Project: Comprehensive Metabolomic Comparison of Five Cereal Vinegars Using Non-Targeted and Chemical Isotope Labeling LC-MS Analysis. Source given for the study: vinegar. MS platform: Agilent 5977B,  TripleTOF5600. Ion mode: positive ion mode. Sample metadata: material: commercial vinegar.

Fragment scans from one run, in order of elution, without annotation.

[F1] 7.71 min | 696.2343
     Mass         I
===================
  97.0304         2
 117.0327         2
 145.0303        12
 177.0542        68
 195.0637         3
 309.0975       100
 328.2176         3
 405.1185         2
 423.1154         2
 441.1420        16
 441.1738         5
 678.3009         4
 696.2382         7

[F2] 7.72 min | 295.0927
     Mass         I
===================
  70.0636        29
  84.9577        16
 120.0755       100
 122.0577        50
 136.0709        40
 137.1084        13
 144.0740        41
 151.0353        14
 163.0478        29
 168.0960        59
 173.0512        45
 231.1329        69
 233.0867        35
 249.0930        54
 277.1305        28

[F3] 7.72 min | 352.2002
     Mass         I
===================
  70.0689        12
  72.0827        16
  72.9376        17
  96.0440        24
 116.0754        11
 120.0840        11
 140.1366        12
 149.0672        10
 155.0800        22
 168.1445        20
 175.1041        10
 187.9849        11
 195.1532        11
 207.1191        24
 208.1031        11
 208.9848        13
 209.0028        42
 211.0114        34
 211.0204        11
 222.0804        12
 235.1087        18
 237.0289        15
 253.1154        19
 267.0797       100
 294.1427        34
 307.1611        15
 311.0666        89
 324.1740        14

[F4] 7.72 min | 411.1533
     Mass         I
===================
  70.0662         6
  84.0519         4
 144.1020        28
 147.0417        17
 155.0763        23
 177.0545        18
 197.1314        39
 211.1479        23
 213.1198        20
 219.0957        61
 235.0942        28
 265.0928        30
 285.0957        31
 290.1782         8
 301.0973         8
 303.1160         8
 308.2049        16
 333.1271        25
 347.1515        17
 393.1321        45
 393.2119       100

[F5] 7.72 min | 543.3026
     Mass         I
===================
  70.0654         6
  72.0796         2
  86.0977         5
 158.0780        31
 176.0890        66
 209.1039         7
 243.1638        10
 245.1120         8
 245.1904         2
 252.1191        10
 253.1329         4
 276.0176         6
 289.1286         7
 289.1772       100
 293.0787         4
 294.0810         7
 318.1371         5
 329.1939         5
 337.1199        12
 525.2361        26
 543.3060        22

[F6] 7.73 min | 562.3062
     Mass         I
===================
  86.0968         5
 144.0994        19
 197.1317        29
 201.1286        15
 209.1294        22
 237.1354        40
 255.1263        66
 277.1277        26
 308.1122       100
 310.2188        27
 330.1638        28
 415.1460        42
 429.2514        64
 436.1312        43
 532.1951        36

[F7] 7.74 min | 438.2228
     Mass         I
===================
  55.0557        11
  84.0801        36
  91.0520         3
 119.0433         3
 119.0556         9
 120.0788        25
 130.0857       100
 136.0753        94
 149.0975         3
 164.0280        15
 166.1246        51
 183.0910         8
 184.0604        15
 184.1073        12
 184.1322        12
 209.0950        12
 211.1346        12
 226.1360        13
 235.0951         9
 281.1566        33
 286.1550        10
 293.1404        22
 293.1562        97
 321.1571        15
 367.1530        22
 420.1794        29
 420.1909        23

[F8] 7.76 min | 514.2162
     Mass         I
===================
 103.0549         8
 112.0405         3
 137.0605         4
 154.0547         5
 194.0842         3
 213.1260         5
 232.0472         6
 260.0867       100
 283.1284         7
 286.0879         7
 290.1295         5
 307.1083         7
 324.0368         8
 344.1577         8
 354.1798         6
 496.1985         2

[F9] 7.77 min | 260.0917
     Mass         I
===================
  51.0280         4
  77.0409        40
  79.0563        48
  91.0518         3
  93.0698         3
 103.0543       100
 105.0735         9
 107.0494        30
 112.0384        62
 131.0478        38
 149.0625         5
 157.0474         2
 162.0654         2
 186.0916         3
 211.1430         2
 214.0896         4
 242.0780         4
 242.1406         3
 244.0973         2
 245.0923         3
 245.1241         6
 249.0853         7
 260.0912        62

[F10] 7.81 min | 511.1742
     Mass         I
===================
  70.0684         5
 158.0651         4
 187.9609        25
 208.0666         3
 208.9938        10
 213.0777         7
 213.1189        13
 213.1317         5
 214.1183         5
 222.0638         4
 258.0285        13
 265.0711         6
 266.0566         4
 277.1244         4
 297.1106         8
 301.0394       100
 301.1073         6
 301.1342         6
 311.1468         6
 319.0643         8
 465.2229         6
 493.1792        16
 493.1982         8
 493.2342        13
 511.1687        69

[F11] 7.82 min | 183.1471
     Mass         I
===================
  51.0293        10
  55.9337         6
  56.9445       100
  67.0572         7
  67.9368         8
  70.0676        11
  72.9393        23
  77.0363        21
  80.0478         5
  96.9366        11
  97.9659        58
 113.9629        18
 115.0522        22
 138.1149         3
 141.0603        31
 141.9526        10
 168.0649        19

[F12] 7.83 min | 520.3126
     Mass         I
===================
  70.0673        15
  86.0986         4
  98.0612         5
 116.0713         4
 126.0560        10
 167.1125         3
 183.1501        14
 195.1147        10
 211.1416        16
 213.1226        65
 308.1945        14
 310.1739       100
 405.2338         2
 407.2222        56
 520.3061        95
